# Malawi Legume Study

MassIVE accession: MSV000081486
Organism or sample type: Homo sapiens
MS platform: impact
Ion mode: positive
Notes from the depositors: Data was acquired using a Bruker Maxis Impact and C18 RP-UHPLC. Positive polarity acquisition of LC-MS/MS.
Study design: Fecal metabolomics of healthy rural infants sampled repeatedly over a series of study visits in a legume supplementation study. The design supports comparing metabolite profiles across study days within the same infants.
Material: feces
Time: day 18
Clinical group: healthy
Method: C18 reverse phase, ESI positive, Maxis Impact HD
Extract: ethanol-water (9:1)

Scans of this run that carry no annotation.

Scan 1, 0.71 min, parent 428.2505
90.0597 [5], 141.1132 [7], 143.1251 [6], 145.0336 [5], 169.1020 [7], 171.1161 [10], 181.0211 [6], 187.1103 [100], 240.0645 [4], 242.1520 [6], 243.1496 [4], 258.1476 [15], 295.1291 [7], 295.9909 [4], 311.2109 [6], 315.1151 [5], 319.8841 [5], 428.2466 [8]

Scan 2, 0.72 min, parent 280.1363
104.0593 [15], 116.0736 [67], 118.0703 [7], 119.0524 [7], 133.0348 [17], 136.0537 [9], 136.0796 [100], 137.0833 [10], 149.1393 [7], 150.0609 [23], 162.0566 [7], 176.0694 [7], 182.0842 [10], 187.1420 [7], 189.0431 [10], 206.0807 [7], 235.0902 [7], 235.1441 [8]

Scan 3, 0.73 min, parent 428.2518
98.9779 [8], 141.1054 [6], 143.1232 [18], 169.0743 [10], 169.0988 [11], 171.1001 [12], 187.1098 [100], 188.1158 [14], 190.8753 [6], 227.0953 [6], 242.1544 [13], 296.1544 [7], 339.1537 [9], 342.0393 [8], 377.0082 [12], 381.2345 [6], 409.6579 [7], 428.2543 [28]

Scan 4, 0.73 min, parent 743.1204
105.0740 [12], 122.1005 [23], 203.0533 [5], 258.9908 [5], 331.9585 [5], 389.0171 [9], 403.8976 [5], 422.9755 [5], 478.0622 [6], 540.0180 [10], 541.3535 [6], 576.4515 [5], 577.5187 [6], 602.0037 [6], 620.0327 [6], 622.0281 [100], 623.0433 [11], 644.0193 [10]

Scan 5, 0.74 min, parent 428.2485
112.9972 [7], 143.1207 [10], 147.0829 [8], 171.1144 [25], 187.1121 [100], 188.1132 [28], 217.0979 [7], 234.9502 [8], 242.1494 [8], 242.1932 [7], 249.0857 [7], 258.1458 [35], 280.0012 [8], 339.2143 [8], 382.1061 [9], 387.2413 [8], 390.9832 [8], 418.0386 [14]

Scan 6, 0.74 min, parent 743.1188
105.0748 [6], 122.0996 [55], 123.1013 [6], 124.0400 [4], 127.0454 [5], 239.9935 [4], 273.9796 [6], 275.0910 [5], 348.9774 [6], 393.9624 [5], 415.9810 [6], 455.9869 [8], 483.9672 [5], 594.8214 [5], 622.0263 [100], 623.0405 [13], 624.0192 [5], 705.9945 [6]

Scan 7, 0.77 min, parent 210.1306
84.0865 [54], 141.0603 [74], 149.0650 [49], 172.0345 [49], 185.0274 [51], 187.1273 [80], 194.0997 [86], 196.1186 [100]

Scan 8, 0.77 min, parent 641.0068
125.9967 [20], 286.0087 [15], 311.9411 [14], 317.9888 [18], 353.9526 [16], 354.8450 [14], 410.1402 [29], 434.5033 [15], 490.0168 [17], 496.9727 [18], 512.5781 [17], 572.6176 [15], 582.8813 [15], 602.0212 [52], 603.0213 [35], 618.0193 [16], 622.0325 [21], 641.0103 [100]

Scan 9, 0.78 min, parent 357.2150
74.9779 [10], 116.0734 [28], 163.0792 [8], 167.0476 [9], 171.1169 [11], 176.9149 [9], 187.1102 [27], 188.1219 [8], 193.0745 [8], 215.1026 [14], 215.1417 [100], 216.1439 [11], 238.1920 [7], 242.1526 [23], 249.1420 [11], 252.9084 [8], 317.2416 [8], 357.2177 [8]

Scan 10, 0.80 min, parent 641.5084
171.9595 [17], 229.9163 [15], 268.9608 [15], 270.9250 [16], 274.9083 [16], 292.9938 [19], 404.4459 [20], 420.0333 [18], 443.2394 [16], 453.9979 [19], 463.9716 [19], 477.9796 [17], 540.0012 [17], 550.6559 [17], 577.9560 [18], 582.0238 [26], 602.0211 [100], 641.5072 [26]

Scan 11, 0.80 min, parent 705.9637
84.9164 [14], 159.9893 [7], 352.9296 [8], 398.0385 [8], 404.2238 [7], 415.0719 [10], 427.7225 [7], 427.9161 [9], 504.6688 [8], 529.4855 [8], 553.9755 [9], 582.0187 [10], 590.9884 [7], 602.0082 [15], 629.8149 [8], 643.8933 [10], 644.0172 [100], 685.9691 [10]

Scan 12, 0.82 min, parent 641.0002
225.0122 [11], 230.0147 [11], 242.9296 [13], 273.0830 [19], 313.1996 [13], 398.9568 [12], 419.9557 [11], 420.0251 [11], 426.5069 [20], 477.0022 [12], 497.9954 [16], 539.6260 [12], 548.3984 [11], 558.0013 [11], 582.0334 [23], 602.0214 [33], 637.9707 [24], 641.0084 [100]

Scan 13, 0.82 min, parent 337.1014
141.0773 [60], 166.1260 [71], 174.0150 [69], 185.0654 [63], 190.0430 [66], 196.0723 [57], 208.9269 [66], 223.0660 [100], 225.9996 [77], 247.1538 [60], 260.0372 [69], 275.8607 [97], 282.1235 [60], 290.0129 [60], 291.1320 [57], 292.8879 [60], 295.2011 [57], 333.1050 [57]

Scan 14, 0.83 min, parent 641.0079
250.9363 [14], 288.8961 [19], 319.2208 [23], 329.0796 [16], 343.1081 [14], 353.2690 [17], 372.1363 [19], 395.0286 [19], 399.0736 [14], 404.4236 [16], 405.8391 [19], 498.2656 [15], 498.6796 [23], 538.5990 [16], 551.2097 [16], 599.7640 [15], 602.0066 [26], 641.0085 [100]

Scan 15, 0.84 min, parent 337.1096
86.1013 [6], 112.1280 [8], 128.9862 [7], 173.0147 [7], 212.9946 [6], 213.0803 [6], 224.0333 [7], 244.9351 [5], 254.0374 [8], 262.9850 [7], 272.0533 [6], 274.8897 [10], 277.9260 [10], 309.0007 [9], 311.0189 [7], 319.1323 [6], 331.2123 [5], 337.1068 [100]

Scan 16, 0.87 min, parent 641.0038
161.0967 [9], 210.0240 [9], 228.0896 [10], 254.9232 [8], 269.9328 [10], 278.9467 [8], 308.9904 [9], 355.8398 [10], 373.9751 [10], 378.8284 [13], 482.0139 [10], 497.9879 [9], 500.0056 [9], 582.0284 [12], 602.0216 [26], 603.0178 [17], 621.8185 [9], 641.0026 [100]

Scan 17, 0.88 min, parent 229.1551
86.0992 [46], 100.9602 [9], 114.9741 [9], 115.0129 [6], 116.0731 [25], 117.0798 [18], 122.0763 [10], 127.0257 [9], 147.0470 [6], 163.9443 [7], 181.9538 [11], 183.0784 [6], 185.0064 [9], 185.1298 [9], 200.9852 [7], 204.9705 [6], 206.9768 [6], 229.1578 [100]

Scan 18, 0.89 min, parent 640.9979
181.0352 [32], 185.9562 [23], 207.9820 [23], 217.1633 [32], 247.9361 [28], 290.0611 [25], 348.1805 [22], 364.8677 [25], 393.9702 [23], 435.9857 [32], 462.0023 [30], 483.4925 [22], 500.0546 [22], 515.5326 [41], 518.9133 [26], 520.9915 [23], 602.0194 [100], 637.9890 [42]

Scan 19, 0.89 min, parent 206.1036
115.0591 [3], 118.0685 [16], 119.0782 [3], 132.0801 [3], 133.0900 [3], 142.0714 [3], 143.0785 [3], 144.0569 [2], 144.0861 [10], 146.0636 [42], 147.0670 [6], 159.0955 [4], 160.0795 [3], 170.0641 [5], 182.0573 [2], 183.9958 [2], 188.0733 [100], 189.0798 [8]

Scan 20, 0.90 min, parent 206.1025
117.0636 [2], 118.0683 [8], 132.0852 [6], 133.0866 [2], 143.0720 [4], 144.0856 [12], 146.0631 [34], 147.0635 [3], 159.0958 [4], 160.0760 [3], 188.0450 [4], 188.0737 [100], 189.0757 [16]

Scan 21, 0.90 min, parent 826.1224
159.0916 [5], 188.0758 [10], 205.0975 [10], 232.9355 [5], 259.9579 [6], 269.9436 [6], 477.0674 [6], 492.0109 [5], 539.8185 [6], 540.0078 [10], 576.0086 [5], 582.0143 [6], 587.9257 [6], 621.7159 [8], 622.0239 [100], 623.0311 [20], 639.4712 [5], 703.6598 [5]

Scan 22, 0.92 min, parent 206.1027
118.0692 [9], 132.0822 [3], 142.0700 [2], 144.0852 [9], 146.0638 [31], 147.0664 [3], 159.0947 [7], 170.0623 [6], 188.0732 [100], 189.0761 [13]

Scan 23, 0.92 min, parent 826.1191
128.0332 [8], 188.0743 [27], 196.9720 [6], 205.1004 [33], 225.9658 [5], 249.0658 [8], 272.7964 [5], 309.9440 [5], 340.8862 [10], 393.9672 [13], 469.8240 [6], 477.9981 [10], 621.9537 [7], 622.0324 [100], 623.0313 [14], 624.0204 [6], 643.9805 [7], 753.5373 [6]

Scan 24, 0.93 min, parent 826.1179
132.0853 [5], 188.0688 [14], 205.0949 [38], 206.1051 [9], 207.1048 [5], 208.9677 [4], 218.9516 [4], 310.9307 [5], 352.0181 [4], 547.8727 [6], 569.7629 [5], 622.0282 [100], 623.0403 [22], 624.0367 [7], 644.0048 [9], 681.5762 [5], 695.3383 [4], 718.7286 [5]

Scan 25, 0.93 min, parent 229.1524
86.1013 [100], 116.0719 [30], 118.0943 [5], 121.0711 [12], 137.9929 [9], 145.9341 [5], 153.9531 [5], 159.9749 [6], 160.8403 [8], 163.9654 [5], 181.9526 [7], 183.1125 [8], 184.0057 [6], 202.0871 [8], 204.9745 [8], 212.1083 [11], 216.1355 [5], 229.1554 [100]

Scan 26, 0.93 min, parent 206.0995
115.0624 [4], 118.0694 [14], 133.0883 [3], 142.0687 [4], 143.0766 [3], 144.0822 [11], 146.0636 [40], 147.0660 [3], 159.0949 [10], 170.0612 [3], 188.0732 [100], 189.0757 [11]

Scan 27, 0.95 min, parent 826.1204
188.0669 [9], 189.0850 [6], 205.0977 [38], 247.9315 [6], 267.9465 [6], 333.9550 [6], 413.9788 [7], 450.9862 [6], 477.9901 [8], 621.8850 [5], 621.9661 [13], 622.0325 [100], 623.0366 [26], 636.1641 [6], 642.9836 [7], 644.0000 [7], 747.0245 [13], 762.0134 [7]

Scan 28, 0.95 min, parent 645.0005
162.9619 [26], 208.0211 [18], 285.1066 [27], 287.9482 [17], 303.9730 [26], 323.0243 [24], 334.2359 [22], 390.9315 [28], 427.1967 [20], 430.0319 [30], 433.3286 [20], 444.7736 [18], 460.9796 [22], 507.5655 [24], 615.4942 [21], 641.4879 [24], 642.0081 [26], 645.0101 [100]

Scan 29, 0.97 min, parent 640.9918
139.0499 [16], 225.9776 [17], 236.0338 [11], 270.9175 [12], 282.8927 [14], 284.9392 [11], 308.0184 [22], 311.9438 [12], 365.0876 [11], 382.9546 [14], 489.0864 [12], 502.8453 [12], 518.0089 [12], 538.8874 [14], 582.0119 [28], 602.0178 [70], 637.9725 [13], 640.9991 [100]

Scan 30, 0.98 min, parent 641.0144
125.9936 [15], 132.0862 [14], 170.9741 [12], 187.9767 [16], 205.1060 [13], 298.7179 [15], 339.2201 [18], 359.0266 [18], 384.4527 [26], 387.8220 [13], 415.9847 [13], 568.9343 [19], 582.0137 [27], 597.9572 [13], 599.7887 [18], 599.9489 [13], 602.0185 [56], 641.0053 [100]
